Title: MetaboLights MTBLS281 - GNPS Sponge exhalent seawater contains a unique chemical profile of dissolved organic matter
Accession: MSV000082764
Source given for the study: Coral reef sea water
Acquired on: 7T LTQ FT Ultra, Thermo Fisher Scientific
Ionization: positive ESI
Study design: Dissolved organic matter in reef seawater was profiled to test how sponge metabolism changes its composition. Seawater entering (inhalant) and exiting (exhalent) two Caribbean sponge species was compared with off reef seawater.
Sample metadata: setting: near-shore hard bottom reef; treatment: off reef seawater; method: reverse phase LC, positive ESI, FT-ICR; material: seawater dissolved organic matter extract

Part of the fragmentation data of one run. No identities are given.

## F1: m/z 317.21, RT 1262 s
299.952	4
299.081	100
289.197	3
281.109	11
273.179	13
271.078	28
261.072	13
259.194	3
258.122	4
257.211	7
255.245	2
253.194	3
246.963	3
243.179	4
239.147	2
235.180	3
233.019	14
232.072	7
229.258	6
215.234	2
211.128	4
200.124	3
190.064	4
189.142	2
187.182	5
175.099	4
161.134	2
159.162	3

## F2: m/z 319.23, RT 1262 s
302.190	4
301.128	100
291.227	4
286.929	2
283.098	16
277.074	3
275.092	5
273.137	15
263.061	3
261.099	5
259.077	5
257.165	2
255.070	3
247.174	2
244.906	3
241.230	3
231.007	3
229.137	3
217.189	3
215.127	2
203.141	2
191.153	3

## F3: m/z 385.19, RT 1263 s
367.034	100
366.174	2
357.267	7
353.021	3
349.112	33
341.082	11
340.234	3
338.931	11
331.098	7
325.034	4
323.265	2
321.957	3
321.266	4
313.150	9
311.200	3
309.318	2
300.176	3
297.275	2
258.045	3
239.075	3
235.152	3
225.220	3
213.076	2
211.147	2
186.191	2

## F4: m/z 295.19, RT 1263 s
280.161	2
277.929	7
277.052	100
276.071	8
267.021	5
263.136	14
259.078	11
255.047	2
253.150	5
251.231	3
249.098	10
239.022	37
237.118	3
235.186	5
231.196	5
221.103	5
211.162	3
209.182	5
207.160	2
181.004	3
161.187	3
125.092	2

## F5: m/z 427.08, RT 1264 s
417.426	4
409.205	100
408.237	44
391.181	12
390.295	8
383.114	12
382.088	5
381.233	15
373.071	4
370.312	4
369.223	8
367.147	6
366.177	7
365.262	6
363.251	16
349.170	5
331.283	5
328.907	4
324.166	4
321.219	4
309.223	4
300.113	9
299.222	14
296.909	5
268.998	19
264.142	5
240.281	4
229.213	5

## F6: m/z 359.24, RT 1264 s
342.151	14
341.145	100
340.295	13
332.204	3
331.226	5
327.181	7
323.090	11
316.224	3
315.236	9
314.168	5
313.192	17
305.326	3
303.249	4
301.246	4
299.310	5
295.326	3
284.996	3
273.138	4
272.183	3
271.101	3
269.248	3
251.104	5
244.969	4
239.077	3
233.145	3
203.148	3
196.800	3
192.983	3

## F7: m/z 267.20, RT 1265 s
250.050	12
249.093	100
239.198	7
236.061	2
235.188	7
231.146	14
225.008	12
222.894	8
222.008	3
221.144	12
211.009	3
209.104	4
208.123	3
207.066	5
205.012	3
197.010	4
196.090	3
193.039	2
190.835	2
189.205	3
180.999	2
179.018	2
175.166	2
171.152	2
165.164	2
155.142	3

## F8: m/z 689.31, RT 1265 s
671.064	100
670.286	19
662.010	7
657.271	16
653.158	36
651.308	10
644.958	8
644.350	9
642.720	22
625.428	7
615.097	10
612.999	7
611.336	6
607.915	10
579.199	14
562.401	22
561.292	50
533.428	7
527.342	10
473.248	7
461.289	7
444.222	8
436.027	7
388.258	7
381.203	9
377.344	16
364.924	8
266.967	6

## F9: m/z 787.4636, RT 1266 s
769.237	100
768.566	20
755.458	9
751.267	87
749.390	8
743.279	31
740.851	14
734.228	10
729.406	12
727.326	8
725.587	9
705.352	36
700.503	13
669.456	18
659.062	18
655.409	8
641.265	14
623.286	9
579.393	10
575.158	22
497.240	15
479.664	10
470.200	12
443.154	9
400.365	13
393.032	9
389.421	10
380.979	11

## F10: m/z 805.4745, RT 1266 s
788.537	7
787.744	12
787.117	100
773.323	10
769.154	59
762.246	9
761.518	11
751.329	10
747.198	21
745.423	22
707.402	10
681.226	20
677.221	75
672.694	16
651.309	15
642.092	12
617.248	6
613.632	13
544.059	26
543.220	11
457.198	19
451.516	13
427.233	9
383.169	8
351.241	15
343.073	13
291.970	12
281.233	11

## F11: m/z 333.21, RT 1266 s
315.915	4
315.077	100
305.271	7
301.136	3
298.295	2
297.254	12
289.154	6
287.091	15
277.188	8
274.133	3
273.213	3
271.225	7
269.157	3
261.202	4
258.983	4
255.288	4
249.036	3
247.247	2
221.246	16
219.196	3
216.982	3
207.079	3
206.248	3
193.192	8
191.142	3
181.135	5
177.096	3
152.876	4

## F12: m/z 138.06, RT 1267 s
123.068	5
121.074	29
119.976	18
109.980	18
96.891	46
96.010	100
95.038	4
92.027	2
68.974	12
56.009	3

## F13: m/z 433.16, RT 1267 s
416.102	7
415.050	100
414.123	18
397.139	40
396.058	4
387.992	6
387.034	4
379.215	3
375.047	5
355.090	2
342.217	3
321.107	2
309.097	8
305.048	7
295.194	3
288.289	11
287.180	31
280.984	4
270.189	12
269.180	25
229.085	9
179.166	8
173.124	3
163.021	3
160.951	2
159.052	5
148.961	4
144.992	3

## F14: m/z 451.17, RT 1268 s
435.341	2
434.099	5
433.077	100
432.328	16
415.034	29
408.204	3
407.311	8
406.249	5
405.200	7
404.668	4
397.073	6
393.253	5
391.244	3
389.109	4
388.139	2
387.138	5
369.223	4
365.293	2
311.223	3
288.967	3
270.168	3
269.178	2
213.071	2
163.061	3
159.117	3

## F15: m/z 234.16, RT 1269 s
216.028	7
198.087	90
192.036	2
188.023	2
181.127	72
180.041	2
163.107	100
142.088	4
134.961	5
127.964	4
125.042	5
123.016	5
120.996	7
113.987	6
110.937	5
109.077	4
107.010	10
99.972	3
96.960	6
94.984	6
93.034	2
83.041	3
80.946	6

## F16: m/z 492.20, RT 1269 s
483.842	5
482.876	4
475.290	23
474.174	100
473.136	24
465.240	4
457.168	5
456.408	13
455.859	12
454.876	7
448.208	11
447.271	24
446.292	5
433.309	14
431.211	5
429.416	5
428.673	7
415.039	6
411.018	12
408.291	5
399.146	4
391.379	6
386.337	9
351.092	6
346.089	4
337.079	12
308.316	6
283.000	5

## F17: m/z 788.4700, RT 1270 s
770.941	18
770.279	100
769.695	23
758.091	12
756.315	8
752.234	46
744.389	20
743.321	10
731.470	9
726.259	8
724.609	10
721.952	8
716.646	14
708.120	7
707.084	10
690.506	13
660.789	7
660.279	21
624.152	8
611.256	9
607.947	7
534.252	7
533.196	6
493.345	8
469.419	7
438.207	25
389.161	7
360.315	8

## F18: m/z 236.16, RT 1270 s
219.103	2
218.068	13
198.135	81
194.139	2
190.119	3
183.143	2
181.067	60
180.127	2
176.106	2
165.110	3
163.056	100
142.097	3
139.125	4
135.075	4
127.993	8
124.938	3
122.954	5
121.004	7
114.041	5
110.921	4
108.962	5
106.967	8
99.954	2
96.934	8
94.981	4
93.030	2
82.880	5

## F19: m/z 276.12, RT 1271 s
266.176	4
259.196	19
258.055	100
257.213	22
254.956	6
248.048	22
247.297	12
246.041	6
244.031	6
240.244	5
239.169	5
234.056	51
233.158	15
232.017	4
230.065	37
229.191	10
220.172	13
217.868	5
216.169	25
215.034	7
214.229	7
203.181	17
192.170	5
187.109	5
184.142	6
177.140	6
170.811	6
164.086	5

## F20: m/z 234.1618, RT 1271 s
217.055	25
207.006	6
199.137	99
193.051	7
190.979	3
189.108	7
182.092	71
179.014	20
175.166	3
165.001	4
164.128	100
163.127	8
161.071	5
136.005	4
129.066	5
125.994	3
125.047	3
123.874	5
122.036	7
115.089	3
111.006	4
108.027	5
106.920	6
97.892	4
97.076	4
94.994	3
82.022	5
80.992	4

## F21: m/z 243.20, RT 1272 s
226.059	14
225.069	100
216.126	2
215.078	21
210.939	4
207.187	13
202.231	3
201.180	20
199.103	2
198.074	6
197.025	24
186.970	13
184.038	4
183.092	5
173.111	16
172.131	4
161.034	5
159.014	4

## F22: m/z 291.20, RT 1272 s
274.146	8
273.125	100
263.028	6
259.103	6
256.054	3
255.184	13
249.087	10
247.097	5
246.224	2
245.236	8
235.117	6
233.190	13
232.157	3
231.163	5
229.196	2
217.234	4
207.052	2
204.235	3
203.039	5
202.008	2
197.008	3
191.050	84
188.783	5
184.991	3
175.114	3
165.076	3
164.032	4
107.054	2

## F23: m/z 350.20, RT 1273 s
333.101	23
332.182	100
331.226	13
322.291	6
319.200	4
315.059	4
314.113	15
313.246	5
306.161	7
305.147	8
304.247	16
303.290	6
300.298	3
295.985	4
294.098	4
290.045	7
289.233	4
288.235	4
287.030	8
286.227	3
278.322	4
272.258	7
267.947	3
263.246	3
260.249	4
219.040	5
217.971	3
215.109	3

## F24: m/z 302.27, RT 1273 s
286.977	4
285.039	20
284.117	64
277.804	2
274.251	6
269.871	2
267.210	3
266.063	3
260.924	2
260.086	8
258.205	3
257.179	7
256.149	14
246.145	2
243.230	6
242.150	3
241.192	100
231.972	5
229.948	3
226.075	5
220.177	5
219.197	3
210.154	2
190.217	2
176.120	4
174.193	3
105.992	36
88.078	12

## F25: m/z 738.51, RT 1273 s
738.501	100
728.607	4
720.813	2
720.151	16
703.259	13
701.560	2
695.406	11
694.465	2
693.539	3
689.347	3
688.429	2
681.294	2
680.491	2
658.289	4
648.927	2
639.506	2
632.982	3
611.227	9
610.438	4
586.910	4
572.226	2
553.437	2
539.575	3
473.304	2
420.151	2
388.151	2
385.925	2
385.396	2

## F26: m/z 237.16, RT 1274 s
222.077	4
220.212	3
218.974	50
209.106	14
201.064	6
199.136	100
195.069	5
193.082	3
191.040	10
182.102	69
181.023	10
178.173	3
177.099	7
172.932	2
164.137	97
163.205	5
128.154	3
124.014	6
123.019	4
122.056	3
115.054	5
114.095	4
112.007	4
111.111	3
108.105	4
98.025	3
97.062	5
80.942	4

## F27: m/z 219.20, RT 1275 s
203.115	27
201.949	6
201.054	34
191.014	17
189.146	3
176.971	10
175.165	7
173.092	8
163.004	46
161.043	5
158.909	5
157.195	2
149.090	3
144.983	100
135.000	5
121.027	2
119.046	2
107.065	8
100.946	7
88.888	45

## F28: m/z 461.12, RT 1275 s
444.100	8
443.252	100
442.196	41
432.287	6
429.026	9
425.166	29
424.261	10
422.001	4
417.895	4
417.073	11
416.137	13
414.983	19
414.138	5
407.205	9
403.315	4
399.129	7
398.221	5
397.217	9
387.098	5
335.268	5
333.053	24
332.345	6
317.055	4
315.063	9
297.162	4
295.355	5
293.025	5
289.081	6

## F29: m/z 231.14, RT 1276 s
216.093	5
213.945	6
213.108	95
203.104	12
199.171	4
194.951	5
190.232	3
189.028	13
187.099	6
185.083	19
175.019	100
173.096	4
171.156	52
161.140	4
159.091	2
147.093	3
144.884	2
132.995	49
123.048	2
108.939	3

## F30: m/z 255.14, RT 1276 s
240.197	2
237.040	62
236.194	2
227.109	100
213.170	3
209.044	13
199.058	19
195.030	2
171.086	3
159.087	2
149.035	3
104.904	16
91.005	3

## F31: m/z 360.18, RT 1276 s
343.079	4
342.160	100
341.188	7
333.147	2
332.125	3
325.138	2
324.148	2
316.190	4
315.005	3
314.223	7
313.151	3
312.149	48
303.978	2
300.142	3
295.199	2
294.109	9
282.090	2
254.984	15
254.295	2
229.008	2
226.996	38
215.042	2
209.137	20
173.145	5
131.075	2

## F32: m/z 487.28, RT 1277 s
469.960	9
469.133	100
468.246	5
459.328	3
451.726	3
451.118	10
444.404	4
443.112	3
442.294	3
441.309	6
433.218	7
427.034	4
425.200	5
423.274	6
415.780	2
414.401	2
413.322	5
405.225	3
395.312	3
382.972	4
360.145	6
359.267	34
341.246	6
327.309	3
325.079	2
301.113	5
230.920	3
225.094	3

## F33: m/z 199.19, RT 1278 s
184.208	20
182.052	33
181.013	100
171.153	30
164.151	15
163.103	17
157.032	50
156.199	15
154.955	20
142.935	17
138.898	14
124.931	14
121.939	12
121.036	11
112.151	15
111.075	21
108.055	24
100.929	11
98.106	19
96.088	12
94.084	20
93.039	14
85.052	14
83.081	24
81.065	10
79.880	12
70.019	11
69.072	10

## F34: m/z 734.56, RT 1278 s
717.116	56
716.209	100
715.690	19
706.537	6
698.898	7
698.161	12
690.378	22
688.209	14
681.139	21
676.723	10
672.401	7
666.429	22
660.828	9
660.301	19
652.931	7
608.011	10
607.318	7
587.867	17
585.179	11
576.903	7
571.478	13
570.397	8
555.514	7
508.156	6
441.973	10
410.226	9
391.365	7
273.168	10

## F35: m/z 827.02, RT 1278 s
812.115	12
809.372	100
808.562	81
791.232	40
788.883	9
786.749	14
767.731	9
753.326	14
723.277	12
715.431	15
699.410	64
698.278	10
681.645	10
667.013	10
664.410	11
662.979	8
653.464	12
651.672	10
647.648	9
635.819	15
633.636	10
627.012	10
591.083	17
459.447	9
427.281	7
426.318	10
422.264	12
333.157	14

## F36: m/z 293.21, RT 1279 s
276.173	9
275.146	100
266.178	3
265.093	10
260.966	3
257.092	10
251.172	4
249.112	6
248.081	5
247.173	12
239.050	3
237.098	3
235.034	5
233.201	6
231.104	5
229.117	3
223.141	3
220.125	12
219.062	14
210.997	3
195.103	2
193.122	4
191.014	2
181.186	3
180.183	4
177.116	3
163.093	4
157.144	3

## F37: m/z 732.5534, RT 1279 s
714.981	44
714.353	100
713.806	32
699.749	15
697.364	23
696.636	46
688.336	27
672.490	18
671.930	20
670.281	32
656.989	14
652.486	12
650.013	10
646.119	21
639.406	14
604.116	11
592.421	10
578.091	15
573.092	9
567.285	10
543.992	32
527.161	22
496.249	17
477.486	14
476.349	21
440.407	9
439.089	17
403.928	14

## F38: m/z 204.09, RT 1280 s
189.189	6
187.001	6
185.956	100
176.057	5
167.900	37
163.120	6
162.104	10
159.972	4
159.127	3
158.024	3
144.033	5
138.051	12
125.870	81

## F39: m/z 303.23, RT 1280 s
286.320	12
285.756	2
285.093	100
275.125	6
271.051	4
267.059	13
261.107	4
259.124	4
258.102	5
257.147	18
247.160	5
245.102	4
243.199	21
242.234	3
241.083	5
235.218	5
233.052	3
228.792	5
227.231	2
225.171	3
205.052	2
203.031	10
199.114	3
179.184	4
176.093	2
175.128	3
161.088	2
149.163	2

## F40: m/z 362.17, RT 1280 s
345.013	25
344.099	100
343.183	47
326.221	12
325.150	10
317.252	9
316.089	10
314.176	24
313.177	5
303.267	10
302.181	5
301.243	5
299.183	4
296.206	6
289.097	4
288.184	12
261.160	7
256.850	10
256.048	5
246.182	5
232.272	7
229.041	32
228.110	6
226.967	5
211.014	15
209.097	4
173.020	7
105.872	4

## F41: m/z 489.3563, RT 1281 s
472.306	7
471.200	100
470.405	10
458.960	5
457.333	8
454.087	8
453.273	23
446.163	6
445.353	16
444.263	6
443.216	10
435.231	5
431.415	5
428.418	3
426.818	7
423.221	6
417.228	4
412.956	3
409.128	4
405.009	4
362.210	3
361.123	17
353.269	3
347.185	3
343.093	3
304.997	7
289.234	3
265.076	4

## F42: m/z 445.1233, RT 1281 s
427.172	16
426.216	7
409.124	4
318.038	100
317.215	4
300.204	15
274.090	2
138.100	4

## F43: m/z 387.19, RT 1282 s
370.259	2
369.058	100
368.371	2
359.205	4
355.284	4
351.088	61
343.140	7
342.422	4
341.223	7
333.166	9
331.271	7
327.034	3
325.387	2
323.347	3
315.121	4
313.298	4
301.203	3
299.113	2
277.166	21
259.113	4
258.305	2

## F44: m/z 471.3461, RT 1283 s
454.119	13
453.176	100
452.303	3
435.263	37
430.071	3
427.245	6
426.247	2
425.028	12
423.341	4
411.190	4
409.211	7
407.306	13
389.246	4
343.127	10
341.354	2
327.200	6
299.213	2
279.197	3
261.050	7
247.252	4
213.113	4
199.214	4

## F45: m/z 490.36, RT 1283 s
473.228	76
472.117	100
471.161	4
455.163	22
454.263	13
445.142	33
444.153	13
442.455	5
430.366	11
429.422	7
428.430	8
427.318	7
426.697	22
424.203	10
411.237	6
393.983	4
382.359	4
375.011	5
364.225	5
363.232	11
362.179	5
345.330	8
344.173	8
336.067	5
327.784	7
324.122	5
287.230	7
194.108	4

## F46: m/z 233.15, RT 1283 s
216.121	6
215.075	100
205.141	18
197.106	9
191.956	4
191.069	19
189.967	4
189.128	19
187.056	75
177.117	10
175.030	4
173.091	33
171.038	15
165.129	6
163.066	4
161.065	4
158.959	9
151.032	3
147.133	9
145.033	12
138.955	3
132.985	6
130.980	2
119.127	7
108.961	2
107.008	3
105.095	5
94.972	6

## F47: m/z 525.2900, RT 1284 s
525.284	84
510.283	4
508.289	16
507.226	100
506.172	6
497.513	6
494.887	4
489.891	12
489.191	33
487.390	8
481.245	25
479.395	12
467.246	14
465.061	6
463.431	8
461.277	6
450.869	6
443.097	5
423.241	9
417.316	5
409.326	10
400.113	5
397.312	12
383.414	6
380.195	4
379.260	5
367.075	5
294.346	4

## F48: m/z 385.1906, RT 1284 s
367.068	100
349.083	66
341.214	3
339.020	4
331.102	15
325.045	3
323.162	3
313.068	6
277.143	30

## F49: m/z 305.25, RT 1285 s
288.239	5
287.127	100
277.176	6
275.279	3
269.199	19
263.117	5
259.130	17
257.318	2
249.045	4
246.958	3
244.992	4
241.073	2
231.029	3
227.063	2
223.171	2
221.078	2
217.064	3
209.107	2
205.199	6
203.105	3
189.215	2
177.067	5
171.075	3
165.134	3

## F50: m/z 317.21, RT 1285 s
299.919	5
299.150	100
289.238	7
284.960	5
281.235	17
275.163	8
273.168	7
271.063	26
261.194	2
259.151	3
256.993	8
243.175	5
241.019	3
239.235	5
235.256	3
233.085	3
229.274	4
225.029	3
213.053	4
211.252	4
205.228	3
199.219	2
189.241	4
177.065	4
174.975	4
167.080	3
163.028	3
121.098	4

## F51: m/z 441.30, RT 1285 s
424.169	15
423.173	100
422.515	17
413.478	6
411.364	16
405.084	17
404.196	7
397.095	14
396.030	9
395.244	25
387.244	5
383.255	7
382.229	13
381.184	68
379.215	5
369.095	7
350.890	5
341.259	8
335.214	7
327.234	5
323.820	5
314.010	5
301.009	5
299.224	4
296.118	8
295.214	10
285.026	10
198.908	5
